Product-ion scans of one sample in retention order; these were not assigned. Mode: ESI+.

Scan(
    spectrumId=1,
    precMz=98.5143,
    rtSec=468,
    ions=[(76.0002,4),(86.0085,7),(86.9613,3),(87.0062,64),(88.9586,4),(90.9499,76),(96.0115,100)]
)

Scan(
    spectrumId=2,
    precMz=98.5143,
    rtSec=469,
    ions=[(84.0009,6),(87.0066,100),(87.1117,6),(88.9556,12),(90.9492,58),(91.0133,6),(93.0132,5),(95.0143,5),(96.0121,56),(97.0088,5)]
)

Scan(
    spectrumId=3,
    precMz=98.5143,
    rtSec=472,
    ions=[(75.9997,7),(78.0238,7),(87.0056,59),(88.9558,14),(90.9498,45),(91.9557,6),(94.0158,8),(95.0116,10),(96.0115,100),(97.0108,10)]
)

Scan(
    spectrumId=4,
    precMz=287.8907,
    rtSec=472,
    ions=[(113.0590,19),(148.0745,18),(149.0443,26),(198.8973,57),(200.8775,21),(208.8856,33),(224.9012,48),(226.8949,100),(254.8898,21),(280.8946,17)]
)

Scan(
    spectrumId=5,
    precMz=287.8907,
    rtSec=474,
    ions=[(136.9499,22),(167.0582,56),(180.8899,61),(188.8782,31),(208.8820,41),(214.8930,33),(215.9028,49),(226.8942,100),(231.8997,31),(282.8826,39)]
)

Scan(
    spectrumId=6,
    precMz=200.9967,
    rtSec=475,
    ions=[(90.9491,100),(108.9586,35),(114.9718,33),(125.9637,24),(128.9536,31),(131.9764,66),(133.9922,24),(146.9628,23),(153.9548,26),(176.9681,23)]
)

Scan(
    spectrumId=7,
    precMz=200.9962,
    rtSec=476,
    ions=[(90.9496,100),(108.9609,24),(113.9660,46),(115.9796,37),(130.9681,28),(131.9777,61),(146.9622,50),(148.9794,32),(149.9875,45),(153.9593,36)]
)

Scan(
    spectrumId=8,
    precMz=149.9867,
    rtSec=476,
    ions=[(90.9064,100),(108.9180,10),(109.9161,18),(118.9071,17),(121.0457,13),(125.9581,21),(126.9277,65),(131.9303,47),(131.9749,27),(134.9759,10)]
)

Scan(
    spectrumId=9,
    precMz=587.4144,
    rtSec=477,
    ions=[(102.0297,8),(226.9028,6),(287.1513,6),(294.8612,5),(342.9575,5),(343.1280,6),(452.9081,5),(498.7624,7),(500.1479,6),(587.4110,100)]
)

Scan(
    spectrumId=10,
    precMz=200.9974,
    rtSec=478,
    ions=[(90.9490,100),(108.9612,32),(126.9679,16),(128.9490,18),(131.9750,25),(132.9609,17),(133.9675,17),(146.9620,63),(149.9842,32),(150.9814,17)]
)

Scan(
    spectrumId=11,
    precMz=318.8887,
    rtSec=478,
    ions=[(90.9508,26),(131.9744,25),(136.9566,54),(196.8560,23),(215.9001,23),(216.8673,100),(226.8955,36),(244.8620,37),(272.8575,41),(274.8518,21)]
)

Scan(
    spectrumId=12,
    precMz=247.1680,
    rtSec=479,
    ions=[(107.0664,12),(124.0889,100),(131.0028,10),(132.0932,10),(137.0180,10),(150.9698,12),(166.9122,11),(226.0196,9),(238.0250,12),(247.1660,11)]
)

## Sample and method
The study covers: Mus musculus, Trypanosoma cruzi
Acquired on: maXis
Dataset: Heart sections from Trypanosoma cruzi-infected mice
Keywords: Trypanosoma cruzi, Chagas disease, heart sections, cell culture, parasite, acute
